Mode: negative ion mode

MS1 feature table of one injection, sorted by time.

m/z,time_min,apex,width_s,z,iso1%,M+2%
102.948,14.36,1.3e1,6,-,-,-
132.870,14.36,4.1e0,6,-,-,-
117.927,14.37,4.5e1,8,-,-,-
276.791,14.37,8.1e0,3,-,-,-
180.855,14.37,5.1e0,4,-,-,-
136.888,14.38,2.6e1,4,-,-,-
405.265,14.38,3.2e1,12,-,-,-
114.931,14.38,1.4e1,3,-,-,-
175.865,14.38,7.1e0,4,-,-,-
184.863,14.39,1.2e1,6,-,-,-
101.933,14.41,1.7e1,6,-,-,-
406.263,14.41,6.1e0,5,-,-,-
485.280,14.42,2.5e1,5,-,-,-
293.182,14.42,1.6e1,4,-,-,-
325.184,14.44,3.2e1,6,-,-,-
114.939,14.44,2.1e1,6,-,-,-
353.201,14.44,1.6e1,7,-,-,-
405.270,14.45,3.7e1,18,-,-,-
172.833,14.45,1.7e1,7,-,-,-
926.250,14.45,9.6e0,4,-,-,-
118.926,14.48,1.8e1,11,-,-,-
421.228,14.48,1.6e1,6,-,-,-
201.863,14.48,1.3e1,5,-,-,-
272.791,14.48,1.0e1,4,-,-,-
210.826,14.48,8.1e0,4,-,-,-
199.849,14.49,3.6e1,8,-,-,-
101.931,14.49,1.8e1,5,-,-,-
321.220,14.49,5.3e0,4,-,-,-
117.927,14.49,4.5e1,17,-,-,-
144.924,14.49,3.6e1,16,-,-,-
125.927,14.49,3.0e1,13,-,-,-
197.859,14.49,1.0e1,4,-,-,-
326.183,14.49,8.1e0,5,-,-,-
136.894,14.50,2.8e1,5,-,-,-
234.824,14.50,1.4e1,5,-,-,-
189.863,14.50,5.4e0,4,-,-,-
104.925,14.51,8.1e0,4,-,-,-
485.287,14.53,3.2e1,11,-,-,-
125.931,14.54,2.3e1,3,-,-,-
112.984,14.54,1.8e1,5,-,-,-
199.853,14.55,3.8e1,12,-,-,-
168.839,14.55,1.2e1,7,-,-,-
344.855,14.55,8.1e0,5,-,-,-
137.013,14.56,1.3e1,4,-,-,-
216.855,14.58,2.5e1,9,-,-,-
120.902,14.58,6.0e0,6,-,-,-
101.929,14.59,2.1e1,3,-,-,-
123.897,14.59,9.1e0,7,-,-,-
137.009,14.60,1.5e1,7,-,-,-
169.881,14.60,1.0e1,5,-,-,-
655.423,14.60,2.1e1,5,-,-,-
172.832,14.60,1.5e1,4,-,-,-
465.333,14.60,1.1e1,4,-,-,-
325.189,14.61,4.2e1,13,-,-,-
102.933,14.61,1.8e1,6,-,-,-
146.925,14.61,7.1e0,7,-,-,-
787.454,14.61,6.1e0,5,-,-,-
406.266,14.62,1.0e1,3,-,-,-
325.180,14.65,3.8e1,5,-,-,-
180.858,14.65,8.1e0,5,-,-,-
831.552,14.65,5.1e0,5,-,-,-
112.986,14.66,2.1e1,3,-,-,-
113.923,14.66,1.8e1,4,-,-,-
263.169,14.66,9.6e0,5,-,-,-
300.887,14.66,7.1e0,5,-,-,-
198.873,14.66,5.1e0,5,-,-,-
485.280,14.67,3.6e1,8,-,-,-
125.932,14.68,2.5e1,5,-,-,-
714.182,14.68,1.0e1,2,-,-,-
293.182,14.69,2.4e1,12,-,-,-
421.237,14.69,2.1e1,4,-,-,-
144.920,14.70,2.9e1,5,-,-,-
167.868,14.70,1.1e1,6,-,-,-
142.938,14.70,1.0e1,4,-,-,-
120.902,14.70,8.8e0,6,-,-,-
425.091,14.70,5.1e0,4,-,-,-
118.901,14.71,1.1e1,9,-,-,-
1128.329,14.71,5.1e0,5,-,-,-
925.215,14.71,1.3e1,6,-,-,-
200.858,14.72,3.6e1,7,-,-,-
125.927,14.73,3.0e1,10,-,-,-
102.937,14.73,1.9e1,6,-,-,-
325.190,14.74,4.1e1,3,-,-,-
485.283,14.74,3.0e1,19,-,-,-
406.272,14.74,1.3e1,4,-,-,-
114.934,14.75,2.6e1,8,-,-,-
137.008,14.75,1.4e1,5,-,-,-
183.855,14.75,1.1e1,7,-,-,-
200.853,14.76,3.4e1,7,-,-,-
397.216,14.77,1.1e1,4,-,-,-
104.928,14.77,5.1e0,9,-,-,-
144.924,14.78,4.4e1,14,-,-,-
118.930,14.78,1.9e1,5,-,-,-
283.782,14.78,7.1e0,5,-,-,-
142.935,14.78,6.2e0,3,-,-,-
409.246,14.82,9.1e0,2,-,-,-
176.861,14.83,1.3e1,3,-,-,-
184.859,14.83,1.2e1,8,-,-,-
294.181,14.84,6.1e0,2,-,-,-
101.932,14.87,3.0e1,16,-,-,-
118.923,14.87,1.3e1,4,-,-,-
132.864,14.87,7.1e0,4,-,-,-
117.928,14.88,4.7e1,3,-,-,-
293.182,14.88,2.8e1,4,-,-,-
713.177,14.88,2.1e1,5,-,-,-
113.927,14.89,2.2e1,18,-,-,-
112.985,14.89,2.0e1,9,-,-,-
486.299,14.89,1.0e1,4,-,-,-
125.927,14.90,3.2e1,5,-,-,-
714.179,14.91,8.1e0,5,-,-,-
234.821,14.92,1.9e1,7,-,-,-
637.166,14.92,1.0e1,5,-,-,-
137.007,14.93,1.1e1,6,-,-,-
101.935,14.93,3.2e1,16,-,-,-
118.927,14.93,1.8e1,5,-,-,-
184.867,14.93,1.6e1,6,-,-,-
197.860,14.93,1.3e1,8,-,-,-
112.989,14.94,1.8e1,5,-,-,-
711.518,14.94,9.1e0,4,-,-,-
123.907,14.95,9.1e0,4,-,-,-
241.794,14.96,9.1e0,3,-,-,-
136.892,14.97,3.7e1,24,-,-,-
102.937,14.98,2.1e1,8,-,-,-
172.873,14.98,1.5e1,4,-,-,-
421.209,14.98,1.0e1,5,-,-,-
713.174,15.00,2.1e1,4,-,-,-
170.839,15.01,1.0e1,4,-,-,-
113.928,15.02,2.9e1,4,-,-,-
145.926,15.02,1.0e1,5,-,-,-
293.179,15.03,3.1e1,9,-,-,-
174.865,15.03,3.0e1,28,-,-,-
274.790,15.03,2.2e1,5,-,-,-
123.904,15.03,1.7e1,5,-,-,-
308.754,15.03,1.6e1,2,-,-,-
486.297,15.03,1.3e1,4,-,-,-
169.875,15.03,1.1e1,2,-,-,-
691.521,15.03,7.1e0,4,-,-,-
406.276,15.04,1.9e1,4,-,-,-
192.837,15.04,5.8e0,4,-,-,-
112.983,15.04,2.4e1,4,-,-,-
168.847,15.04,7.8e0,4,-,-,-
479.725,15.05,1.1e1,5,-,-,-
681.512,15.05,1.0e1,4,-,-,-
485.279,15.06,3.2e1,10,-,-,-
102.933,15.06,2.3e1,9,-,-,-
709.563,15.06,8.3e0,4,-,-,-
185.859,15.08,9.1e0,3,-,-,-
486.287,15.09,1.6e1,4,-,-,-
234.816,15.11,2.3e1,8,-,-,-
136.893,15.12,4.2e1,20,-,-,-
208.826,15.12,2.4e1,7,-,-,-
201.856,15.12,2.2e1,6,-,-,-
141.927,15.13,1.4e1,8,-,-,-
135.898,15.13,1.1e1,4,-,-,-
102.939,15.14,2.4e1,3,-,-,-
176.862,15.14,1.3e1,8,-,-,-
343.721,15.14,9.1e0,5,-,-,-
144.924,15.16,4.7e1,4,-,-,-
142.940,15.17,1.6e1,6,-,-,-
213.860,15.17,1.0e1,3,-,-,-
123.904,15.19,1.6e1,12,-,-,-
276.787,15.20,2.0e1,4,-,-,-
374.714,15.20,1.9e1,10,-,-,-
290.785,15.20,1.8e1,4,-,-,-
189.853,15.20,1.2e1,3,-,-,-
102.938,15.21,2.1e1,5,-,-,-
214.859,15.21,1.4e1,4,-,-,-
210.822,15.22,1.8e1,4,-,-,-
783.490,15.23,1.1e1,4,-,-,-
299.780,15.24,2.8e1,6,-,-,-
258.800,15.24,1.0e1,6,-,-,-
145.925,15.24,9.9e0,6,-,-,-
395.258,15.25,5.0e1,8,-,-,-
113.927,15.25,4.6e1,12,-,-,-
197.860,15.26,2.1e1,5,-,-,-
123.904,15.26,1.6e1,12,-,-,-
210.828,15.26,1.6e1,6,-,-,-
174.865,15.26,3.5e1,28,-,-,-
406.274,15.26,2.6e1,9,-,-,-
201.855,15.26,2.5e1,5,-,-,-
183.858,15.27,1.7e1,13,-,-,-
293.179,15.29,3.3e1,6,-,-,-
375.714,15.29,9.1e0,4,-,-,-
485.284,15.30,3.2e1,7,-,-,-
208.829,15.30,2.0e1,5,-,-,-
202.860,15.30,1.0e1,4,-,-,-
169.873,15.31,1.8e1,4,-,-,-
406.265,15.32,2.1e1,5,-,-,-
113.929,15.33,4.5e1,5,-,-,-
325.183,15.33,3.7e1,9,-,-,-
118.930,15.33,3.0e1,14,-,-,-
457.320,15.33,2.8e1,6,-,-,-
102.932,15.33,1.9e1,10,-,-,-
383.706,15.33,1.4e1,6,-,-,-
214.859,15.33,1.0e1,3,-,-,-
325.188,15.34,3.7e1,3,-,-,-
310.744,15.34,1.4e1,5,-,-,-
421.234,15.35,2.5e1,4,-,-,-
276.785,15.37,2.4e1,5,-,-,-
390.706,15.37,1.4e1,4,-,-,-
